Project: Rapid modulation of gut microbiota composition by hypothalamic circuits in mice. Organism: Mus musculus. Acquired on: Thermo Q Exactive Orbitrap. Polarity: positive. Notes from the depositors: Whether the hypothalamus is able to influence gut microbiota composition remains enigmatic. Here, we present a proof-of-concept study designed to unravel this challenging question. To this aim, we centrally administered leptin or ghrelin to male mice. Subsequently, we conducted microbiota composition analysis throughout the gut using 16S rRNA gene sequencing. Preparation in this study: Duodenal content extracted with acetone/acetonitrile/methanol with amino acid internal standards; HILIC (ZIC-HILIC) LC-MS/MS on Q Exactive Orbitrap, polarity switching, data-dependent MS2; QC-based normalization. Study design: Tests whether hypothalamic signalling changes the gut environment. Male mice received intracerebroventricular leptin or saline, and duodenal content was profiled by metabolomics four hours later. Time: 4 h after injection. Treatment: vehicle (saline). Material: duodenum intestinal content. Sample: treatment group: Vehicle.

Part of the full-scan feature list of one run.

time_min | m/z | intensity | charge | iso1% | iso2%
13.44 | 96.057 | 7.0e4 | - | - | -
13.49 | 794.298 | 1.0e6 | - | - | -
13.49 | 553.169 | 6.4e5 | - | - | -
13.49 | 71.072 | 5.4e5 | - | - | -
13.49 | 166.062 | 2.7e5 | - | - | -
13.49 | 83.081 | 2.7e5 | - | - | -
13.49 | 64.777 | 2.5e5 | - | - | -
13.49 | 443.589 | 1.5e5 | - | - | -
13.49 | 102.066 | 1.3e5 | - | - | -
13.49 | 155.093 | 1.3e5 | - | - | -
13.49 | 115.050 | 6.6e4 | - | - | -
13.54 | 382.226 | 1.6e6 | 2 | 41 | -
13.54 | 83.063 | 5.7e5 | - | - | -
13.54 | 67.042 | 5.3e5 | - | - | -
13.54 | 177.102 | 4.0e5 | - | - | -
13.54 | 308.090 | 3.5e5 | - | - | -
13.54 | 60.081 | 3.4e5 | - | - | -
13.54 | 387.296 | 2.1e5 | - | - | -
13.54 | 116.067 | 1.0e5 | - | - | -
13.54 | 167.093 | 7.1e4 | - | - | -
13.54 | 119.016 | 6.7e4 | - | - | -
13.59 | 515.354 | 3.4e5 | - | - | -
13.59 | 138.103 | 2.3e5 | - | - | -
13.65 | 163.071 | 2.3e5 | - | - | -
13.70 | 269.160 | 9.6e5 | - | - | -
13.70 | 608.089 | 3.1e5 | - | - | -
13.70 | 625.115 | 3.0e5 | - | - | -
13.70 | 387.271 | 2.5e5 | - | - | -
13.70 | 444.318 | 1.7e5 | - | - | -
13.70 | 114.091 | 1.4e5 | - | - | -
13.70 | 138.058 | 1.1e5 | - | - | -
13.70 | 182.092 | 9.7e4 | - | - | -
13.70 | 630.071 | 9.5e4 | - | - | -
13.70 | 166.094 | 7.8e4 | - | - | -
13.70 | 81.041 | 7.3e4 | - | - | -
13.70 | 119.083 | 5.0e4 | - | - | -
13.70 | 238.099 | 4.2e4 | - | - | -
13.75 | 74.096 | 1.6e6 | - | - | -
13.75 | 157.061 | 3.4e5 | - | - | -
13.75 | 372.310 | 3.4e5 | - | - | -
13.75 | 542.068 | 3.3e5 | - | - | -
13.75 | 324.059 | 3.1e5 | - | - | -
13.75 | 613.344 | 2.2e5 | - | - | -
13.75 | 84.044 | 7.5e4 | - | - | -
13.75 | 502.497 | 7.3e4 | - | - | -
13.75 | 110.060 | 7.3e4 | - | - | -
13.75 | 180.990 | 7.2e4 | - | - | -
13.75 | 138.995 | 6.2e4 | - | - | -
13.75 | 118.091 | 6.1e4 | - | - | -
13.75 | 271.074 | 5.3e4 | - | - | -
13.75 | 103.955 | 4.5e4 | - | - | -
13.75 | 75.057 | 4.2e4 | - | - | -
13.75 | 281.106 | 4.1e4 | - | - | -
13.81 | 100.076 | 1.9e6 | - | - | -
13.81 | 123.055 | 1.7e6 | - | - | -
13.81 | 141.113 | 9.9e5 | 1 | 6 | -
13.81 | 79.990 | 9.4e5 | - | - | -
13.81 | 88.076 | 7.0e5 | - | - | -
13.81 | 372.224 | 6.4e5 | 1 | 13 | -
13.81 | 79.029 | 5.9e5 | - | - | -
13.81 | 261.119 | 5.8e5 | - | - | -
13.81 | 67.042 | 5.1e5 | - | - | -
13.81 | 108.068 | 4.7e5 | - | - | -
13.81 | 437.250 | 3.6e5 | - | - | -
13.81 | 114.034 | 3.6e5 | - | - | -
13.81 | 142.026 | 3.1e5 | - | - | -
13.81 | 116.107 | 2.0e5 | - | - | -
13.81 | 456.318 | 1.9e5 | - | - | -
13.81 | 430.302 | 1.6e5 | - | - | -
13.81 | 374.182 | 1.4e5 | - | - | -
13.81 | 181.988 | 1.1e5 | - | - | -
13.81 | 219.129 | 9.3e4 | - | - | -
13.81 | 344.228 | 7.6e4 | - | - | -
13.81 | 230.186 | 5.1e4 | - | - | -
13.81 | 204.123 | 5.1e4 | - | - | -
13.81 | 234.956 | 4.5e4 | - | - | -
13.81 | 411.234 | 4.3e4 | - | - | -
13.81 | 73.084 | 4.1e4 | - | - | -
13.81 | 117.068 | 3.9e4 | - | - | -
13.81 | 310.310 | 3.4e4 | - | - | -
13.81 | 406.294 | 3.2e4 | - | - | -
13.86 | 74.060 | 1.4e6 | - | - | -
13.86 | 329.193 | 3.9e5 | - | - | -
13.86 | 152.022 | 1.4e5 | - | - | -
13.86 | 154.086 | 6.4e4 | - | - | -
13.86 | 348.310 | 6.0e4 | - | - | -
13.86 | 146.060 | 5.7e4 | - | - | -
13.86 | 114.085 | 5.6e4 | - | - | -
13.86 | 164.008 | 5.2e4 | - | - | -
13.86 | 199.001 | 3.8e4 | - | - | -
13.92 | 114.062 | 1.4e6 | - | - | -
13.92 | 234.108 | 6.7e5 | - | - | -
13.92 | 142.948 | 1.7e5 | - | - | -
13.92 | 132.097 | 1.3e5 | - | - | -
13.92 | 99.042 | 5.3e4 | - | - | -
13.92 | 137.051 | 5.3e4 | - | - | -
13.92 | 87.055 | 5.3e4 | - | - | -
13.92 | 228.196 | 5.1e4 | - | - | -
13.92 | 158.081 | 5.1e4 | - | - | -
13.92 | 63.064 | 4.3e4 | - | - | -
